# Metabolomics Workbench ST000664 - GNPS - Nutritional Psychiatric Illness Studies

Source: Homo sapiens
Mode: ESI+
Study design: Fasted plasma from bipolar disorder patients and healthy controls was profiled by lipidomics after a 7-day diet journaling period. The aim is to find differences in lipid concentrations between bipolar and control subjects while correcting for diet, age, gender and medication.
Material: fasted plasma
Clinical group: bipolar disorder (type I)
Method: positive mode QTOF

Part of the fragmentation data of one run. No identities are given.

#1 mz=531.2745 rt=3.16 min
* 119.085   49
* 133.064   11
* 135.080   2
* 157.101   1
* 220.122   1
* 235.146   2
* 237.163   2
* 243.097   1
* 261.110   1
* 263.127   8
* 307.117   5
* 397.198   9
* 397.226   1
* 411.179   7
* 531.271   100

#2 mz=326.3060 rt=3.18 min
* 57.073   2
* 59.051   2
* 71.088   3
* 88.076   22
* 326.309   100

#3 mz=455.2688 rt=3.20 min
* 59.060   2
* 232.980   4
* 261.108   3
* 321.210   100
* 335.049   4
* 339.219   10
* 395.247   21
* 455.263   63

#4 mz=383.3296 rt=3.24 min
* 309.209   3
* 323.226   100
* 341.237   24
* 383.332   55

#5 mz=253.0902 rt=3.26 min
* 59.063   35
* 88.937   2
* 114.952   2
* 116.968   62
* 134.977   6
* 195.036   100
* 253.089   12

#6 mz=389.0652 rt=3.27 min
* 116.968   26
* 134.980   4
* 152.989   2
* 195.035   100
* 329.242   8
* 371.053   15
* 389.068   6

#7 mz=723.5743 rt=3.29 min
* 338.199   4
* 367.281   55
* 379.280   100
* 439.277   3
* 706.461   3

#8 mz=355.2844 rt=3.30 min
* 95.086   3
* 103.074   4
* 104.079   1
* 165.068   5
* 179.184   5
* 261.064   4
* 310.307   19
* 355.279   100

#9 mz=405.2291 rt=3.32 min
* 59.064   3
* 75.047   2
* 116.967   4
* 149.017   5
* 195.035   10
* 211.035   2
* 217.011   4
* 323.218   3
* 323.230   2
* 345.214   6
* 388.296   3
* 405.230   100

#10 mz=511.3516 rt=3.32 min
* 59.064   12
* 59.075   3
* 104.107   1
* 184.072   8
* 195.037   8
* 317.201   8
* 511.359   100

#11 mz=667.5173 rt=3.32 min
* 309.207   23
* 309.239   2
* 323.225   51
* 327.222   8
* 341.237   17
* 365.239   3
* 383.245   14
* 473.347   1
* 607.496   55
* 625.496   5
* 665.258   1
* 667.517   100

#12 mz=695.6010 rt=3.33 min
* 59.063   8
* 217.017   31
* 310.310   4
* 329.247   10
* 350.304   7
* 351.167   2
* 351.306   100
* 389.255   4
* 411.043   35
* 429.049   5
* 580.505   2
* 580.537   54
* 635.446   5
* 635.469   3
* 695.602   49

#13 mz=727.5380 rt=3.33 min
* 309.212   13
* 323.225   15
* 327.223   3
* 341.241   5
* 382.265   2
* 383.248   9
* 441.977   3
* 443.266   17
* 607.497   19
* 667.518   100
* 727.549   10

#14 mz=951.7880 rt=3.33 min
* 309.209   7
* 323.223   10
* 341.236   4
* 383.261   6
* 607.491   16
* 667.518   100
* 891.765   17
* 951.780   19

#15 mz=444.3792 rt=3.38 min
* 59.063   80
* 310.214   3
* 323.225   3
* 324.229   9
* 342.239   2
* 384.250   3
* 444.377   100

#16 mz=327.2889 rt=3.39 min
* 57.073   2
* 59.060   2
* 71.088   4
* 77.042   1
* 83.084   1
* 98.986   8
* 109.100   3
* 152.063   17
* 153.064   2
* 153.072   8
* 153.087   1
* 168.060   10
* 174.988   5
* 215.025   9
* 223.026   1
* 228.104   5
* 229.101   4
* 233.038   4
* 233.054   6
* 250.999   1
* 251.048   14
* 327.287   100

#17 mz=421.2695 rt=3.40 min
* 59.061   11
* 113.000   31
* 169.025   93
* 197.095   10
* 256.963   8
* 257.000   20
* 326.027   4
* 421.268   100

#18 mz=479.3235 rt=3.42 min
* 59.064   40
* 195.036   7
* 314.990   7
* 461.393   17
* 462.358   9
* 479.327   100

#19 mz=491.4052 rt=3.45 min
* 59.063   55
* 195.039   4
* 210.176   2
* 323.107   2
* 329.244   2
* 371.248   1
* 379.165   4
* 409.288   10
* 414.203   1
* 431.181   5
* 431.246   36
* 435.243   2
* 446.965   3
* 449.258   2
* 456.354   2
* 491.402   100

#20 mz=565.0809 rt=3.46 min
* 195.035   27
* 310.992   5
* 329.007   13
* 335.177   4
* 353.042   2
* 371.053   100
* 509.176   7
* 565.081   9

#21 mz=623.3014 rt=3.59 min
* 59.063   17
* 195.036   4
* 233.075   2
* 235.073   1
* 237.071   1
* 371.058   26
* 429.102   6
* 429.246   2
* 479.276   2
* 561.276   8
* 561.303   1
* 563.203   1
* 563.230   7
* 563.271   3
* 623.296   100

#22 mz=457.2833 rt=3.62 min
* 239.001   2
* 314.988   3
* 323.225   100
* 341.237   23
* 396.989   3
* 397.265   18
* 415.284   2
* 457.282   87

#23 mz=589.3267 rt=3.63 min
* 59.063   18
* 149.020   1
* 195.031   1
* 201.044   7
* 219.055   3
* 232.988   1
* 395.070   17
* 395.299   1
* 426.996   1
* 445.015   1
* 527.283   1
* 529.297   1
* 589.323   100

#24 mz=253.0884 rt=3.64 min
* 59.063   39
* 88.937   2
* 114.952   2
* 116.968   66
* 134.979   5
* 152.988   2
* 195.036   100
* 253.091   9

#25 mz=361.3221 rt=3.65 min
* 57.072   10
* 95.084   8
* 97.102   4
* 164.090   53
* 195.028   24
* 217.020   6
* 240.985   20
* 300.960   22
* 342.968   24
* 343.307   100
* 343.319   15
* 361.326   16

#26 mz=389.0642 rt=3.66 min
* 116.968   27
* 134.977   4
* 195.035   100
* 371.055   19
* 389.065   7

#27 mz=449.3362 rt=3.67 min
* 59.063   49
* 116.969   4
* 129.060   7
* 195.033   19
* 197.037   7
* 217.022   6
* 255.007   4
* 342.315   38
* 414.302   3
* 414.328   22
* 414.347   5
* 432.329   38
* 432.351   5
* 449.336   100

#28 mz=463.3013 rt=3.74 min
* 104.993   10
* 329.226   9
* 329.252   5
* 381.295   100
* 403.276   20
* 446.112   18

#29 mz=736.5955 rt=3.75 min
* 245.159   5
* 267.266   10
* 268.271   10
* 269.277   4
* 323.227   4
* 341.304   39
* 342.305   59
* 343.312   32
* 359.315   55
* 360.318   77
* 361.321   44
* 376.341   31
* 377.345   48
* 378.289   89
* 378.347   31
* 378.794   2
* 415.273   4
* 557.442   100
* 557.940   3
* 736.596   16

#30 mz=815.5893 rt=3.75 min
* 323.225   24
* 341.236   7
* 397.262   11
* 415.270   7
* 457.283   100
* 475.293   3
* 663.522   12
* 681.530   12
* 755.568   37
* 815.589   88

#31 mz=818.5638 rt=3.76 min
* 323.226   17
* 341.236   4
* 397.260   6
* 415.271   2
* 459.293   2
* 460.258   75
* 478.269   3
* 663.513   2
* 681.534   3
* 755.563   4
* 756.582   2
* 818.565   100

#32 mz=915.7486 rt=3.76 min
* 378.289   42
* 557.442   100
* 736.597   28
* 915.752   3

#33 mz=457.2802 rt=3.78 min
* 323.225   100
* 341.235   24
* 397.264   16
* 457.283   94

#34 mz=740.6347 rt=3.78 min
* 381.297   100
* 382.300   99

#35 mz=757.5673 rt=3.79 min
* 184.071   10
* 323.225   8
* 324.234   15
* 343.237   5
* 397.269   4
* 398.268   16
* 399.262   47
* 415.270   4
* 478.334   8
* 490.306   6
* 577.906   7
* 578.427   9
* 665.528   40
* 683.520   20
* 683.546   10
* 757.572   100

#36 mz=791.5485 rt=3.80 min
* 184.074   1
* 323.225   16
* 341.234   4
* 359.256   1
* 379.256   1
* 397.262   8
* 415.272   9
* 433.238   8
* 433.279   1
* 451.249   1
* 457.287   1
* 489.316   3
* 663.520   13
* 681.530   18
* 755.562   28
* 773.562   1
* 788.979   1
* 791.548   100

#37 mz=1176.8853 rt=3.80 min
* 415.270   2
* 460.258   14
* 755.569   15
* 755.597   2
* 756.572   24
* 818.563   100
* 1022.830   4
* 1114.867   4
* 1176.891   6

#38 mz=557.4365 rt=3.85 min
* 131.004   3
* 195.038   2
* 223.054   6
* 245.158   11
* 323.226   20
* 341.239   7
* 358.066   4
* 378.289   100
* 397.258   3
* 415.271   12
* 495.248   2
* 497.241   4
* 539.439   4
* 555.699   3
* 557.441   92

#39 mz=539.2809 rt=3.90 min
* 59.063   2
* 213.008   5
* 371.055   3
* 381.295   3
* 405.228   23
* 423.239   5
* 479.265   100
* 539.283   36

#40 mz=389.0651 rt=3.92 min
* 116.968   28
* 134.979   4
* 195.036   100
* 371.054   17
* 389.063   8

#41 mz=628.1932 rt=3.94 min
* 73.049   2
* 207.036   5
* 223.063   23
* 241.074   4
* 267.001   12
* 268.985   2
* 281.053   18
* 297.081   9
* 299.066   3
* 341.013   15
* 355.068   89
* 359.031   5
* 371.102   100
* 429.087   20
* 445.126   23
* 593.147   10
* 611.173   2
* 628.196   49

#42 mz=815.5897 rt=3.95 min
* 184.074   8
* 323.226   14
* 341.238   6
* 397.256   4
* 397.288   3
* 415.278   3
* 457.215   3
* 457.284   61
* 603.046   3
* 621.463   2
* 663.521   2
* 681.510   1
* 681.534   5
* 681.558   3
* 755.541   6
* 755.570   28
* 797.528   6
* 815.589   100

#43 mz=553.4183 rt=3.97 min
* 59.063   19
* 116.967   3
* 195.036   27
* 217.020   2
* 323.226   2
* 359.372   2
* 429.976   1
* 433.244   1
* 457.284   2
* 489.458   1
* 495.190   1
* 535.479   1
* 551.669   1
* 553.421   100

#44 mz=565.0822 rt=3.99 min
* 116.968   2
* 195.036   25
* 268.950   5
* 294.999   2
* 310.997   5
* 329.006   12
* 353.044   4
* 371.054   100
* 565.084   12

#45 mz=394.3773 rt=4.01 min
* 59.062   100
* 149.021   4
* 195.122   8
* 232.981   10
* 293.004   4
* 377.333   11
* 394.377   33

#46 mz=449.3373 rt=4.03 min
* 59.062   98
* 195.034   4
* 255.001   3
* 414.325   2
* 431.383   5
* 449.337   100

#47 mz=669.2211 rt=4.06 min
* 59.064   20
* 497.178   1
* 669.219   100

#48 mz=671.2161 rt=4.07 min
* 59.063   100
* 184.077   23
* 654.266   11

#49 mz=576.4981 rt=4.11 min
* 81.071   3
* 95.087   4
* 137.132   4
* 209.150   3
* 217.019   7
* 218.021   3
* 261.217   4
* 279.231   63
* 293.247   3
* 375.323   6
* 381.290   4
* 382.299   3
* 417.370   3
* 447.340   3
* 479.385   3
* 496.404   3
* 496.431   4
* 516.327   3
* 523.450   5
* 541.461   13
* 559.470   100
* 576.495   92

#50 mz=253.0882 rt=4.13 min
* 59.063   39
* 114.952   3
* 116.968   57
* 134.977   5
* 152.990   3
* 195.035   100
* 253.087   15

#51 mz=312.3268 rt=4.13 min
* 57.072   4
* 116.106   2
* 118.087   16
* 161.087   1
* 237.077   4
* 277.213   2
* 295.192   5
* 295.220   1
* 312.325   100

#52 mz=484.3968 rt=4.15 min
* 59.061   1
* 284.181   27
* 285.184   6
* 382.279   10
* 424.286   7
* 484.391   100

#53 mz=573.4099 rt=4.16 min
* 59.062   15
* 119.089   1
* 121.098   1
* 133.099   4
* 161.131   15
* 175.122   1
* 195.037   4
* 237.084   1
* 263.118   2
* 263.133   3
* 305.166   3
* 439.252   1
* 573.407   100

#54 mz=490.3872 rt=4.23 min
* 55.057   4
* 83.084   7
* 89.060   5
* 100.113   100

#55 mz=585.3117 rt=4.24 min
* 116.969   10
* 134.983   3
* 195.036   100
* 423.312   4
* 568.461   2

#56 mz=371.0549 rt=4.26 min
* 59.064   35
* 101.062   11
* 116.967   28
* 129.054   28
* 147.065   3
* 195.034   100
* 210.904   8
* 241.174   26
* 268.262   18
* 294.999   5
* 310.992   29
* 329.012   46

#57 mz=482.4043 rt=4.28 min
* 89.063   14
* 133.084   20
* 239.139   4
* 283.175   69
* 423.311   3
* 465.354   2
* 465.380   33
* 482.401   100

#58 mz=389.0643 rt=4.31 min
* 116.968   28
* 134.978   4
* 195.036   100
* 371.053   20
* 389.063   7

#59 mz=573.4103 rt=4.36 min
* 59.062   100
* 116.970   5
* 161.129   13
* 195.035   37
* 237.088   3
* 341.320   8
* 425.225   18
* 511.227   19
* 513.289   24
* 513.309   28
* 513.322   55
* 538.409   10

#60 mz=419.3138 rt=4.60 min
* 57.072   4
* 71.086   22
* 127.149   3
* 149.023   45
* 293.166   8
* 314.986   13
* 360.320   100
* 419.308   51
